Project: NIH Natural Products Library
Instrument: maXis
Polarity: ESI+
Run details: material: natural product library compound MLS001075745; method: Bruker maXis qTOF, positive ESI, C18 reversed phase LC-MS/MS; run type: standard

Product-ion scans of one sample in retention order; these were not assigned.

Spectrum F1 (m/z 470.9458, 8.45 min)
strong (>30%): 469.384 172.115
medium (5-30%): 116.051 173.118 469.246 428.217 286.034 218.060 373.829 180.044 249.050 200.958 294.004 188.063 210.001 323.233 315.292 336.812 257.749 273.796 280.095 343.773 278.794 200.853 118.049 191.064 408.306 441.699 149.003 266.969 445.673 279.885 173.991 429.285 310.038

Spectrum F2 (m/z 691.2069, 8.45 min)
strong (>30%): 205.085 689.504 269.101 688.486 251.090 187.076
medium (5-30%): 653.313 619.542 158.967 206.096 579.315 223.094 226.953 632.417 688.447 159.080 251.130 263.133 160.885 631.426 657.443 177.018 362.931 576.363 99.052 347.142 579.184 127.949 105.075 248.108 309.274 625.417 669.088 189.091 352.911 520.305

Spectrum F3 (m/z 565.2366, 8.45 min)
strong (>30%): 563.373
medium (5-30%): 562.413 226.954 281.296 309.159 397.254 298.113 545.452 562.861 158.142 158.972 343.132 186.886 393.214 331.193 227.954 371.163 273.167 215.122 563.608 310.315 357.149 156.958 521.299 293.878 561.229 184.889 372.184 185.894 253.071 252.868

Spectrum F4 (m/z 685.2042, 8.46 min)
strong (>30%): 226.953 389.175 683.423 308.145 256.094 298.275 233.131 312.302 625.506 683.593 321.878 331.178 188.147 308.183 315.225 482.181 189.055 251.094 345.207 243.941 385.685 533.677 552.330 681.483 249.103 320.975 574.334 681.542 313.312 465.262 683.086 107.963 234.137 281.269 290.132 683.508

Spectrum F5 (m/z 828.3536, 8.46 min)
strong (>30%): 391.280 207.138 392.278 349.237
medium (5-30%): 589.329 205.126 662.458 599.354 826.674 194.138 196.014 449.260 122.099 826.588 125.978 329.261 607.363 221.086 247.094 586.362 589.436 777.600 420.907 251.092 204.090 230.123 249.983 268.858 462.099 771.335 252.881 357.277 393.277 503.200 717.499 824.747

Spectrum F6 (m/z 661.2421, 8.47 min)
strong (>30%): 225.077 601.441 549.337 161.058 489.320 377.194 490.325 189.056 207.064
medium (5-30%): 179.069 133.065 437.216 226.077 151.075 197.078 265.066 602.445 659.509 658.506 243.088 354.327 550.339 391.303 603.444 659.604 611.421 117.922 184.892 438.208 597.880 542.705 656.526 134.071 144.079 191.056 289.239

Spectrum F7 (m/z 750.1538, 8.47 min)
strong (>30%): 709.383 710.384 711.376 747.570
medium (5-30%): 712.382 693.348 748.578 694.351 653.316 463.234 523.320 695.355 631.435 688.518 205.077 523.230 206.092 251.093 252.098 387.214 411.203
weak (<5%): 636.453 487.187 188.134 489.193 574.248 635.441 713.381 748.507 223.096 638.290 223.062 275.102 390.945 298.007 378.837

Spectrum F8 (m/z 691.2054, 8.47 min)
strong (>30%): 251.091 233.082 689.508 205.085 269.102 187.075 631.419 688.479 177.085 223.104 571.421 189.088 206.086 653.316
medium (5-30%): 519.298 216.140 325.161 575.356 577.377 632.429 215.078 311.308 265.966 579.321 459.269 629.469 226.952 656.342 401.192 129.992 216.086 221.084 109.058 123.093 158.966 179.071

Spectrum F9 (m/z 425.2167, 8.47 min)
strong (>30%): 244.109 363.242 148.074 169.847 357.146 311.298 258.028 333.145 423.313 377.328 306.892 172.114 353.836 239.128 420.159 307.140 423.217
medium (5-30%): 181.165

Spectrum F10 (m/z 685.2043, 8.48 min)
strong (>30%): 135.005 577.373 628.462 195.116 257.185 269.101 143.084 261.124 567.367 149.064 216.137 305.172 129.988 262.146 514.334 683.574 159.073 184.892 308.145 193.056 314.247 133.085 218.920 335.120 520.369 122.929 234.147 254.974 460.288 616.056 683.446 650.425 311.301 578.386 683.530 123.940

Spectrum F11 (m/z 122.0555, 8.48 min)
strong (>30%): 107.072 106.064 120.080
medium (5-30%): 108.082 115.999

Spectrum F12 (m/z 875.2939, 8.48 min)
strong (>30%): 323.113 305.101 873.629 872.623 532.300 761.513 362.159 226.951 243.936 324.114 703.427 816.543 211.935 259.098 815.570 215.111 144.005 163.125 260.095 617.410 198.963 472.114 773.162 123.935 175.947 507.317 158.963 185.103 334.177 371.187 546.071 603.352 423.260 764.486 167.078 320.149

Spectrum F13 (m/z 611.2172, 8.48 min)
strong (>30%): 609.374 256.228 609.336 266.989 126.954 211.027 170.933 283.735 576.888 283.258 284.267 576.391 139.040 239.976 578.601 197.114 314.223 155.144 255.228 344.971 315.148 551.307 153.081 215.108 117.100 130.004 546.267 280.156 299.067 337.866 469.290 149.040 355.069 551.349 270.867

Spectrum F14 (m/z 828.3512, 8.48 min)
strong (>30%): 391.280 392.281 575.436 477.323 577.428 195.136 689.052
medium (5-30%): 463.309 280.176 318.233 565.425 759.603 222.162 267.157 705.501 788.540 826.591 576.418 226.954 279.146 362.936 420.870 153.051 322.211 694.291 352.897 413.269 608.356 753.155 247.060 257.022 258.146 335.213 287.084 353.241 419.197

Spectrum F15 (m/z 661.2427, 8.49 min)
strong (>30%): 225.076 601.446 207.065 179.070 489.314 161.061 133.064
medium (5-30%): 189.054 602.441 549.336 377.194 490.319 226.078 243.089 227.086 659.480 105.071 437.213 208.071 658.500 162.065 190.056 325.088 180.077 434.258 603.453 252.873 151.075 378.199 116.057 152.088 178.935 198.086 550.353 133.030 136.052

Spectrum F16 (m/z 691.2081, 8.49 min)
strong (>30%): 251.091 689.497 205.086 233.082
medium (5-30%): 631.406 632.407 187.076 269.101 688.479 223.101 189.089 571.392 325.166 215.067 252.090 628.469 244.131 177.093 572.401 226.957 519.296 653.312 270.107 572.484 206.086 386.930 577.364 573.418 629.448 687.451 655.322 265.964 459.276 181.085 234.096 465.246

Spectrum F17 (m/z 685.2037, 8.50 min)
strong (>30%): 465.267 308.154 516.330 371.148 156.020 162.835 210.076 352.052 406.218 223.109 673.214 510.473 244.136 311.217 343.125 409.180 683.430 396.660 156.109 385.178 168.923 497.276 531.326 629.452 277.142 281.046 312.260 123.046 325.075 529.218 615.804 621.388 130.990 260.136 290.138 293.148

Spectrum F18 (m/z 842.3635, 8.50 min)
strong (>30%): 279.086 785.596 673.462 207.101 251.085 561.337
medium (5-30%): 730.519 233.078 226.951 297.095 261.076 733.485 254.151 562.339 786.594 235.098 621.365 158.960 674.470 215.075 783.552 449.220 189.093 449.189 346.165 161.098 187.075 305.171 234.078 280.096 618.392 840.636 734.520 173.058 300.162 318.164

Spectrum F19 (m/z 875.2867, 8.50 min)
strong (>30%): 323.115 305.100 872.627 231.102 755.546 873.619 287.086 277.103 261.104 217.106 419.164 816.544 380.175 203.111 286.164 700.454 815.541 379.178 471.105 531.302 213.092 185.813 241.086 643.399 190.088 333.188 213.127 243.944 294.947 243.969 280.169 873.098 300.162 306.104 344.151 260.101

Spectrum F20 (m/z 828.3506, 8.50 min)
strong (>30%): 391.283 575.434 393.290
medium (5-30%): 349.240 279.162 392.281 757.448 293.179 353.059 265.070 147.114 305.172 243.961 477.332 486.348 245.186 300.024 478.170 721.604 249.078 377.243 206.126 252.090 378.272 379.132 280.129 321.857 498.902 583.869 158.966 197.970 200.786 267.155 389.860 416.248 535.408

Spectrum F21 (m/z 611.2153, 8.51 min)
strong (>30%): 467.298 607.677 172.930 239.085 541.347 151.041 255.216 445.237 269.872 284.268 357.078 153.095 267.004 381.297 465.310 609.616 231.096 320.862 294.940 327.325 441.792 573.380 609.326 609.420 202.983 226.951 311.308

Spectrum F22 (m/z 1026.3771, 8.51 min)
strong (>30%): 967.739 226.950 418.189 914.594 298.183 966.704 465.213 795.565 855.564 400.175 377.175 364.146 261.911 419.209 259.098 327.172 745.510 304.972 173.089 174.125 907.707 247.116 401.173 669.445 915.680 158.962 351.172 354.169 380.916 688.560 265.965 273.181 323.119 333.207 520.405 725.116

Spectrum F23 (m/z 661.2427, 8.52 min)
strong (>30%): 225.075 207.065 601.443 489.319 179.068
medium (5-30%): 133.065 189.054 161.058 377.195 378.200 550.339 602.453 490.319 659.500 549.334 226.083 208.064 658.500 437.212 151.074 603.462 491.335 305.183 265.071 403.292 603.494 135.079 395.206 96.924 372.168 105.069 199.063 495.273 657.009 163.065 206.812

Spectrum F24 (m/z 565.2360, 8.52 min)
strong (>30%): 563.379 226.953
medium (5-30%): 158.964 451.292 562.372 281.904 334.166 107.968 349.930 384.221 563.150 228.210 282.280 257.114 339.176 283.279 548.543 313.196 381.005 520.263 348.257 371.166 453.324 339.939 327.267 401.179 439.322 358.135 452.286 461.766 563.537 312.330 520.845 532.363 223.066 531.349

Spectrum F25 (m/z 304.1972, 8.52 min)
strong (>30%): 212.238 213.237 262.146 263.165 147.150
medium (5-30%): 212.270 301.695 175.106 241.229

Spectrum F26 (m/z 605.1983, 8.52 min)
strong (>30%): 493.277 225.075 179.069 494.279 207.062 603.421 265.959 381.149 381.161 240.960 545.383
medium (5-30%): 602.560 602.468 162.061 494.315 529.236 149.141 380.974 204.141 122.068 142.936 175.030 234.156 317.246 148.030 226.083 451.351 601.459 207.095 282.134 419.196 471.115 518.441 161.059 204.107 403.207

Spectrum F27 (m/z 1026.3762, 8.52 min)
strong (>30%): 967.718 400.171 344.189 373.189 381.299 418.182 372.177 681.470 966.709 377.170 445.341 478.307 885.647 138.868 384.186 364.145 165.057 390.196 243.939 333.098 277.225 430.901 217.091 1006.799 226.950 326.172 354.172 403.187 293.175 347.797 657.137 305.103 773.604 855.577 921.131 173.068

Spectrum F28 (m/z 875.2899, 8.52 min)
strong (>30%): 323.109 872.618 277.107 226.951 873.613 305.097 278.112 815.569 287.090 241.087 643.406 213.084 471.096 872.553 812.601 324.116 158.959 262.104 345.140 105.914 346.973
medium (5-30%): 244.175 219.055 307.096 136.050 644.401 171.120 216.925 217.100 281.166 299.182 289.097 298.186 147.075 153.053 260.109

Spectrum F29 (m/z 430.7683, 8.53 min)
strong (>30%): 311.298 226.955 375.150 104.990 158.959 164.914 428.349 172.075 223.127 334.148 429.227 326.098 428.317
medium (5-30%): 312.300 413.260 249.050 299.131 224.890 423.384

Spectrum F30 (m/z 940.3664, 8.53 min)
strong (>30%): 829.565 768.535 447.895 392.172 122.094 328.152 346.167 656.400 289.120 880.662 501.189 284.164 237.083 828.554 335.083 495.218 310.143 230.936 243.214 719.482 280.202 162.041 313.147 877.581 356.202 399.212 282.143 309.124 318.172 385.177 270.971 327.909 755.520 391.275 490.433 880.616

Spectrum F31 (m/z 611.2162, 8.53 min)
strong (>30%): 255.228 311.299 609.345 283.262 288.985 191.031 285.010 225.049 129.992 287.013 592.455 441.281 609.380 200.963 282.285 239.088 372.157 592.562 608.348 607.705 355.098 495.293 505.354 108.090 149.044 210.125 284.264 303.273
medium (5-30%): 222.091 242.963 282.827 385.834

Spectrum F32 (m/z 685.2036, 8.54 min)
strong (>30%): 516.339 576.348 683.426 628.451 290.041 536.138 608.440 241.995 557.114 426.332 311.293 384.157 404.193 473.332 527.144 665.544
medium (5-30%): 217.116 289.120 441.225 123.939 136.001 237.116 260.130 372.160 496.258 560.304 652.094 671.111 158.959 243.936 244.123 626.437 627.368 259.083 347.165 402.175

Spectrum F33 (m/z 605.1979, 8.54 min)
strong (>30%): 225.075 207.063 545.374 179.070 433.250
medium (5-30%): 493.276 161.060 189.052 226.079 546.381 133.064 151.075 603.437 494.271 197.979 158.967 489.308 547.388 219.084 181.087 119.087 225.015 265.065 164.099 349.323 134.070 170.015 536.014 273.183 310.306 491.308 495.329 503.319 569.357 135.043 147.044

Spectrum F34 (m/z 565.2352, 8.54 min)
strong (>30%): 563.371
medium (5-30%): 226.949 158.965 251.840 143.081 546.260 282.083 377.272 525.026 158.020 563.466 343.109 459.389 563.290 281.291 381.148 504.173 562.704 562.365 227.951 523.376 309.949 445.319 533.345 544.373 481.267 561.529 261.150 283.281 414.303 441.301 173.068 298.360 524.340 414.887 523.886

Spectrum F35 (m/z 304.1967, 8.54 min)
strong (>30%): 212.237
medium (5-30%): 152.932 213.243 221.776 246.105 132.065 287.143 262.164

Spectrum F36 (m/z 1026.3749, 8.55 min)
strong (>30%): 226.949 854.575 967.704 419.181 372.170 794.592 418.197 855.588 914.592 502.322 221.965 326.178 374.201 281.168 305.110 414.222 1000.674 255.936 308.155 160.115 174.006 104.045 109.968 311.198 436.206 336.165 401.170 683.387 771.483 315.088 368.231 743.004 939.546 966.689 362.941 364.915

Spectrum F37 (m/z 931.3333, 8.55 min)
strong (>30%): 323.109 928.696 305.096 929.690 929.636 287.089 259.093 871.652 871.613 324.110 874.628 232.113
medium (5-30%): 185.110 345.184 661.448 290.181 234.110 531.824 277.101 867.574 265.079 565.432 851.619 319.112 174.955 215.067 215.119 669.462 177.063 216.925 241.083 288.153 289.153 709.490 756.555 278.136

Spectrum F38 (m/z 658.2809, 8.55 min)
strong (>30%): 225.073 601.447 489.321
medium (5-30%): 207.066 546.373 549.335 226.085 189.057 161.059 179.070 243.084 656.461 656.496 226.945 602.432 437.221 550.353 123.006 547.383 432.237 490.322 416.246 279.855 322.122 418.780 164.137 180.062 522.407 503.284 544.361 134.061 631.497 393.731 197.079 453.988 463.335

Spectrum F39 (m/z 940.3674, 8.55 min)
strong (>30%): 302.172 881.656 226.952 828.558 392.174 191.072 374.158 657.415 258.161 174.104 320.872 357.150 179.070 209.266 318.874 256.166 377.168 405.219 465.205 582.526 768.531 353.906 404.214 570.384 322.095 362.934 129.992 300.150 430.904 463.875 483.392 145.064 696.456 880.647 265.959 399.203

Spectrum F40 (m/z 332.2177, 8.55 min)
strong (>30%): 240.266 315.189 160.095 135.857 269.096 196.070 300.150 174.130 200.847 268.258 272.092 315.104 129.983 289.204
medium (5-30%): 263.148 102.118 184.831 208.814
